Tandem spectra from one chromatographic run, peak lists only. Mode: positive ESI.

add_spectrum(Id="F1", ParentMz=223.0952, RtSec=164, x=[81.0319,105.0327,123.0822,123.1203,135.1020,136.1125,140.0319,142.1232,148.1103,160.0651,162.1359,163.0798,211.0550,223.0952], intensity=[5,5,8,5,4,6,5,5,8,5,5,5,8,100])

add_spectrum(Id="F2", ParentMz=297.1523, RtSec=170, x=[91.0540,117.0688,121.0636,131.0511,133.0649,145.0512,147.0806,160.9904,211.0774,212.0746,225.0964,237.0964,279.1394,295.2061], intensity=[38,47,51,27,35,34,26,34,100,34,29,54,67,39])

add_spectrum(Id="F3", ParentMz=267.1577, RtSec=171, x=[97.0292,107.0806,130.0459,136.0818,141.0742,159.0755,171.0458,176.1467,219.1044,248.1482,249.1157,249.1529,252.1218,267.1588], intensity=[17,11,13,15,13,13,10,12,10,10,14,15,16,100])

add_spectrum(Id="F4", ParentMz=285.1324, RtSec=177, x=[82.0651,95.0523,95.0828,107.0490,108.0523,110.0614,123.0812,130.0679,148.1203,183.1028,242.1831,253.1517,283.1566,285.1320], intensity=[12,10,8,14,9,11,9,9,9,8,10,9,9,100])

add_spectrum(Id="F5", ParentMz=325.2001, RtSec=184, x=[109.0680,109.1050,131.0931,136.0516,137.1003,153.0450,153.0911,179.0591,183.1086,209.1481,230.0741,323.1465,323.1803,325.1999], intensity=[6,6,6,6,7,15,7,11,7,6,6,11,13,100])

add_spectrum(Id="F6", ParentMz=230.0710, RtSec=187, x=[105.0342,106.0372,145.0192,149.0607,150.0639,160.9919,163.0285,179.0021,181.0384,197.0128,207.0543,215.0234,225.0681,230.0712], intensity=[100,18,5,35,33,23,11,19,6,24,15,21,8,27])

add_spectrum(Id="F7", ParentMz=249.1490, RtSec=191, x=[107.0496,123.0743,145.1032,155.1069,176.0705,178.9874,187.0657,192.9214,210.0710,225.9483,227.1124,239.1261,247.0877,249.1488], intensity=[8,8,8,9,7,7,8,8,8,7,10,8,8,100])

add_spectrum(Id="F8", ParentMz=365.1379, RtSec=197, x=[95.0485,97.0653,99.0805,105.0340,118.9532,151.0724,161.0525,165.0968,204.1764,210.1052,331.2663,363.1883,363.2176,365.1361], intensity=[6,5,7,8,7,7,7,7,6,6,5,11,11,100])

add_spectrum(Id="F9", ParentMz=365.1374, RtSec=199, x=[86.0949,101.0584,105.0683,136.0499,201.1650,203.1160,207.0977,249.1559,267.1552,307.1558,363.1815,363.2208,363.2678,365.1375], intensity=[5,5,4,7,4,5,5,8,4,5,17,8,4,100])

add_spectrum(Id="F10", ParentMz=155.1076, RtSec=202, x=[81.0696,85.0280,93.0693,95.0860,99.0440,99.0820,109.1011,113.0589,113.9648,119.0857,127.1135,137.0978,142.0588,155.1093], intensity=[13,33,28,100,12,16,70,15,9,31,24,31,9,68])

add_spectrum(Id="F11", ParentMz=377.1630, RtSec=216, x=[105.0340,119.0856,131.0842,160.9901,179.0007,191.0600,197.0139,197.0833,206.0885,215.0254,258.1020,259.1073,295.0797,313.1042], intensity=[8,6,3,15,11,4,11,9,9,11,100,6,7,4])

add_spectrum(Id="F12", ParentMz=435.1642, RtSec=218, x=[97.1028,107.0887,125.0971,171.1027,189.1133,227.1301,228.1350,245.1404,246.1470,397.2231,398.2310,415.2350,416.2359,435.1656], intensity=[16,7,21,9,16,76,14,45,5,28,6,52,13,100])

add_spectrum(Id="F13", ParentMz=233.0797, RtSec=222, x=[84.9576,90.9474,101.0455,131.0014,133.1036,134.0010,170.0711,171.1353,175.0670,190.0164,197.0871,211.1035,217.1460,233.0813], intensity=[7,5,5,5,5,8,5,6,6,5,7,8,11,100])

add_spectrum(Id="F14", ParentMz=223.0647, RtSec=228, x=[107.0866,134.0954,144.0112,158.1257,161.0688,173.0384,191.0009,194.0872,207.0328,207.1386,208.0326,209.0124,210.0249,223.0667], intensity=[20,19,17,17,20,19,44,19,89,17,44,100,34,44])

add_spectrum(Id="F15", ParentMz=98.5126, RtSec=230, x=[78.0007,82.9938,85.0217,87.0058,95.0102,96.0086], intensity=[41,36,51,88,41,100])

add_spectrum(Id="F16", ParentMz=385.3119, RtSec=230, x=[81.0721,93.0685,95.0493,129.0921,147.1142,159.1179,171.1174,188.1222,241.2004,323.1069,336.1792,367.3077,383.2621,385.3065], intensity=[44,46,53,43,66,85,57,53,48,40,46,42,55,100])

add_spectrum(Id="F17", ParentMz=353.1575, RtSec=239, x=[84.0815,91.0549,95.0840,107.0834,135.0813,145.1016,148.1189,181.0608,242.0165,245.1631,263.0681,319.2561,351.1913,353.1598], intensity=[10,4,8,10,4,7,4,6,5,5,4,5,5,100])

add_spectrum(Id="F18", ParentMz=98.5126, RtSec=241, x=[81.0690,87.0044,89.0199,94.0269,96.0085], intensity=[32,100,27,35,12])

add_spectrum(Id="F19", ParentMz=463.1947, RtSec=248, x=[91.0518,113.0954,121.0943,128.1462,145.0293,149.1001,233.0800,351.2122,380.2089,417.2884,448.2623,456.6743,461.2247,463.1950], intensity=[7,7,8,7,6,14,7,6,7,7,6,6,6,100])

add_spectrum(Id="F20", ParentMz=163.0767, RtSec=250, x=[77.0364,84.9617,98.9745,105.0328,106.0385,106.9355,109.0285,135.1162,139.0669,145.0211,145.0646,156.9855,163.0779], intensity=[6,11,9,100,38,3,17,10,5,8,7,13,80])

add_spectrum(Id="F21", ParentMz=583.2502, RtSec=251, x=[119.0862,123.0419,151.0394,205.0110,269.1370,273.1479,317.1548,323.1520,335.2191,337.1066,338.1094,339.1105,341.1954,581.3390], intensity=[3,4,3,3,8,3,3,3,15,100,17,3,4,3])

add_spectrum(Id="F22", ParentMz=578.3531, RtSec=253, x=[121.0633,125.0986,213.1161,227.1253,261.1097,337.1117,355.2101,365.1360,373.2211,383.2025,415.2357,525.3071,543.3254,575.3497], intensity=[36,50,41,39,45,83,38,44,100,33,39,32,59,36])

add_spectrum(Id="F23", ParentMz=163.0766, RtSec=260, x=[93.0377,105.0337,106.0392,129.0682,163.0777], intensity=[9,100,15,9,91])

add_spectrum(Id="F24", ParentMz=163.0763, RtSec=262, x=[77.0392,98.0195,105.0356,105.0725,106.0379,128.0438,145.0204,163.0779], intensity=[12,14,67,16,22,12,11,100])

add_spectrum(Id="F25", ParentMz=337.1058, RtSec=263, x=[154.9339,163.0779,176.0723,177.0417,241.0728,246.1365,291.1451,293.2121,301.0927,322.2186,335.1828,335.2221,335.3080,337.1068], intensity=[1,1,1,1,1,1,1,2,2,1,1,12,1,100])

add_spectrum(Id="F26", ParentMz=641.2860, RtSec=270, x=[107.0855,125.0982,153.0233,181.0516,209.0492,227.0618,227.1296,228.1334,245.0687,263.0820,264.0830,302.0976,453.1844,641.2828], intensity=[8,12,10,8,25,46,49,9,42,32,8,9,22,100])

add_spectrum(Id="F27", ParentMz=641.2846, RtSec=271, x=[153.0891,183.0360,209.0511,227.0585,227.1276,245.0710,259.1741,263.0820,301.0985,319.1033,417.2204,453.1778,469.7940,641.2881], intensity=[10,6,21,31,42,25,5,25,5,5,9,14,5,100])

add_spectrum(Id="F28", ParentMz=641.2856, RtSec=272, x=[145.0827,171.1064,177.0427,227.1290,245.0710,263.0814,301.0974,319.1063,331.1818,464.1539,479.1698,638.3636,639.3512,641.2799], intensity=[17,23,17,44,32,19,17,17,18,18,17,39,17,100])

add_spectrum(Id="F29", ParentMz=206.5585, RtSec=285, x=[77.0397,81.0327,105.0335,106.0376,160.9916,165.9898,179.0026,187.1275,195.0491,197.0146,197.0500,201.0018,201.9999,204.0520], intensity=[6,5,100,7,9,4,24,4,4,15,3,6,5,4])

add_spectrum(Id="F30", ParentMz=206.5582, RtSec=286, x=[81.0323,105.0336,106.0369,114.9480,126.9913,139.1116,147.9866,179.0029,179.9708,191.1743,192.1097,196.8378,197.0145,198.0231], intensity=[6,100,18,7,7,7,11,32,6,6,7,6,19,6])

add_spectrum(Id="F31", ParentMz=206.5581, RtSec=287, x=[77.0382,81.0334,96.0884,105.0347,105.0847,106.0371,160.9915,179.0033,183.1163,184.0031,195.1160,197.0136,197.0551,200.9947], intensity=[5,9,4,100,4,17,8,18,5,4,4,38,5,4])

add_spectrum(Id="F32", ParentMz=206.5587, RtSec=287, x=[105.0331,120.9561,131.9724,135.0000,143.0568,150.9755,152.0676,160.9919,162.0077,179.0051,185.0115,188.0649,192.1034,197.0124], intensity=[100,3,4,3,3,4,3,5,3,11,3,4,4,5])

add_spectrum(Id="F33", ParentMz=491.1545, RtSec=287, x=[105.0343,106.0367,121.1016,149.0609,160.9914,179.0043,186.9675,197.0138,267.0551,334.0976,335.1028,336.0955,371.0800,475.0883], intensity=[23,7,3,28,10,4,3,6,5,100,9,3,3,4])

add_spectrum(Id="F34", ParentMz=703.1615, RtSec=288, x=[149.0607,160.9930,179.0010,197.0149,285.0673,337.1017,371.0895,389.0512,389.2006,395.1143,407.0531,408.0617,409.0604,410.0591], intensity=[43,33,28,37,13,9,8,16,9,7,100,20,30,8])

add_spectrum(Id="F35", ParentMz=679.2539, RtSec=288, x=[105.0322,149.0568,160.9909,178.9994,189.1185,266.1186,337.1046,338.1094,365.1377,366.1403,367.1727,371.0853,601.2960,619.2250], intensity=[6,11,7,6,5,6,58,15,100,27,7,8,5,13])

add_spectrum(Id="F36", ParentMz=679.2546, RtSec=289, x=[149.0604,197.0154,223.1407,275.1827,332.2335,337.1073,338.1119,365.1383,366.1440,469.0589,563.3660,619.2327,620.2253,677.4253], intensity=[7,3,3,3,3,60,15,100,14,3,3,8,7,4])

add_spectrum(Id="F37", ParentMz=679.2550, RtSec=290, x=[109.1042,125.0911,149.0619,163.0797,227.1277,243.1043,251.1474,337.1039,338.1057,365.1393,366.1452,469.0447,635.1888,677.1913], intensity=[6,7,15,7,8,5,5,57,18,100,17,8,5,5])

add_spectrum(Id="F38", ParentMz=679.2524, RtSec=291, x=[81.0733,109.1028,164.1158,205.1467,251.1686,263.2414,337.1039,338.1170,338.2798,365.1380,366.1393,371.0852,619.2153,620.2134], intensity=[6,7,7,6,8,9,67,11,9,100,46,6,13,6])

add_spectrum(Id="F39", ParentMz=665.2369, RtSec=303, x=[120.0912,155.0993,189.1127,191.1113,227.0646,287.1190,337.1066,338.1103,351.1249,352.1247,398.2719,462.0995,597.1226,663.3435], intensity=[3,3,3,3,3,3,71,15,100,23,3,3,3,3])

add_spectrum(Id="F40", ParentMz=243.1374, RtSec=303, x=[112.9908,113.9631,120.0800,121.0648,137.0961,152.1547,160.9920,181.0802,215.0282,215.0767,237.9261,243.1372], intensity=[7,11,7,7,8,6,7,10,9,6,4,100])

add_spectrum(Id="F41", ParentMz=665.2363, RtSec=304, x=[89.0608,133.0894,144.0762,149.0588,188.1109,191.7682,221.1192,337.0566,337.1076,338.1057,351.1210,352.1285,353.1242,618.8423], intensity=[3,4,3,3,3,4,3,3,65,12,100,11,3,3])

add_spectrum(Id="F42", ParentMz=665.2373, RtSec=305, x=[89.0604,102.0668,124.0803,133.0867,146.0983,149.0644,188.1016,210.1127,221.1424,337.1066,338.1123,339.1085,351.1228,352.1246], intensity=[12,4,9,5,4,4,5,4,4,77,23,5,100,25])

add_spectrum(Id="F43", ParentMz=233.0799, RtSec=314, x=[84.9574,102.0246,123.0425,160.0287,160.9990,161.0724,165.9874,168.9848,179.0129,179.0344,197.0138,203.0165,215.0163,233.0818], intensity=[10,7,9,16,12,11,11,9,10,9,12,12,10,100])

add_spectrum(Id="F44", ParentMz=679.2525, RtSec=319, x=[335.2236,337.1063,338.1085,339.1189,365.1387,366.1406,367.1359], intensity=[2,100,18,3,64,13,3])

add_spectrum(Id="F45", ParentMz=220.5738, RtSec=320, x=[105.0334,107.0923,108.9775,119.0530,132.9868,139.0311,160.9948,163.0764,195.1013,197.0139,200.0330,203.1450,215.0253,217.0288], intensity=[100,14,12,12,10,12,23,12,10,13,11,9,19,14])

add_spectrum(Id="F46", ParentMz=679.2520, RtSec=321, x=[85.0294,184.0717,335.2308,337.1073,338.1071,339.1149,365.1377,366.1408,367.1391,407.2736,409.2946,589.0466,676.4136], intensity=[2,3,2,100,17,3,67,12,2,2,2,2,4])

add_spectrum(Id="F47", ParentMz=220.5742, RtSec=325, x=[77.0389,105.0353,106.0342,117.0018,134.0739,149.9872,160.9921,161.0955,179.0014,182.9747,197.0155,198.0176,210.1289,215.0243], intensity=[21,100,13,12,10,12,28,11,19,14,27,12,10,43])

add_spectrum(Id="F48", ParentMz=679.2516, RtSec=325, x=[111.0811,155.0840,163.0773,319.1987,337.1048,337.2067,338.1104,355.2135,365.1375,366.1418,367.1458,676.3284,676.4061,676.9085], intensity=[3,3,5,3,62,16,13,3,100,26,4,3,4,3])

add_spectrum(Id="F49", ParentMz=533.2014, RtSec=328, x=[105.0337,160.9913,163.0767,179.0029,197.0128,215.0246,301.1101,362.1291,363.1324,381.1003,399.1135,503.1374,504.1449,521.1494], intensity=[64,14,39,13,11,8,22,100,12,4,8,17,5,5])

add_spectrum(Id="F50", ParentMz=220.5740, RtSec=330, x=[77.0387,105.0340,106.0380,108.9720,148.9750,160.9910,161.1335,165.9950,179.0012,182.9979,189.0201,197.0122,215.0248,216.0272], intensity=[9,100,11,5,7,12,4,6,18,6,5,12,18,5])

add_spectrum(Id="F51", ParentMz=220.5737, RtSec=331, x=[77.0388,81.0336,105.0333,106.0359,128.9638,146.9747,160.9947,163.0731,179.0023,197.0133,198.0172,209.0639,215.0227,218.0739], intensity=[8,5,100,10,6,5,7,20,17,22,5,6,26,8])

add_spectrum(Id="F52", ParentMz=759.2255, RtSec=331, x=[99.0789,105.0351,160.9916,163.0758,179.0018,197.0139,215.0248,319.0498,381.1057,399.1144,417.0812,435.0907,436.0920,437.0889], intensity=[7,9,22,10,20,24,15,7,11,19,15,100,24,28])

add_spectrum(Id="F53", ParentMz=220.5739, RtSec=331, x=[77.0398,81.0699,105.0339,106.0404,160.8984,160.9907,163.0750,164.0827,177.0556,179.0031,180.0078,197.0139,209.0644,215.0243], intensity=[18,4,100,6,6,12,20,6,4,34,4,26,5,18])

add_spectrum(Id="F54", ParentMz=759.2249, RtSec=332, x=[105.0337,160.9915,163.0770,179.0034,197.0135,215.0245,319.0548,381.1029,399.1127,400.1184,417.0809,435.0896,436.0930,437.0891], intensity=[11,20,19,31,26,9,5,13,27,10,12,100,22,22])

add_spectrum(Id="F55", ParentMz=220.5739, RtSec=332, x=[77.0398,81.0332,95.0283,102.9683,105.0333,160.9943,163.0775,165.9924,179.0024,181.0113,194.0279,197.0133,215.0215,218.0668], intensity=[6,13,4,4,100,12,15,4,16,4,4,22,23,8])

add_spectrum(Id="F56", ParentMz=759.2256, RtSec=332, x=[99.0811,105.0336,160.9919,163.0767,179.0030,197.0130,215.0240,301.0406,381.1005,399.1137,417.0791,435.0904,436.0935,437.0899], intensity=[7,9,19,20,31,23,9,10,9,25,15,100,25,24])

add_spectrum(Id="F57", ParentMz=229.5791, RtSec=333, x=[77.0372,83.0851,101.0272,105.0341,143.0651,149.0128,160.9875,179.0024,191.0565,197.0121,202.0206,209.0648,215.0232,218.0713], intensity=[9,15,10,100,13,10,11,27,11,43,10,22,33,12])

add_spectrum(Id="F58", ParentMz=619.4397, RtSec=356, x=[89.0579,149.0616,177.1122,232.1282,319.2235,321.2422,323.2581,324.2676,341.2575,617.3622,617.4227,617.8707,619.4398], intensity=[1,1,1,1,1,1,23,2,1,1,2,1,100])

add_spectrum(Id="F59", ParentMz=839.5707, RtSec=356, x=[89.0584,99.1182,117.0908,133.0866,177.1135,818.5865,819.5872,835.6217,836.6172,839.5707], intensity=[1,1,1,3,1,1,1,4,1,100])

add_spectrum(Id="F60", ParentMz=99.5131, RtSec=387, x=[84.9445,88.0044,88.0228,96.0089,97.0108,98.0024], intensity=[8,52,19,4,100,28])

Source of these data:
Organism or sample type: Homo sapiens
MS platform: maXis
Material: stool
Clinical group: vaginal birth
Treatment: antibiotic use within <6 months
Extract: 90% EtOH
Study: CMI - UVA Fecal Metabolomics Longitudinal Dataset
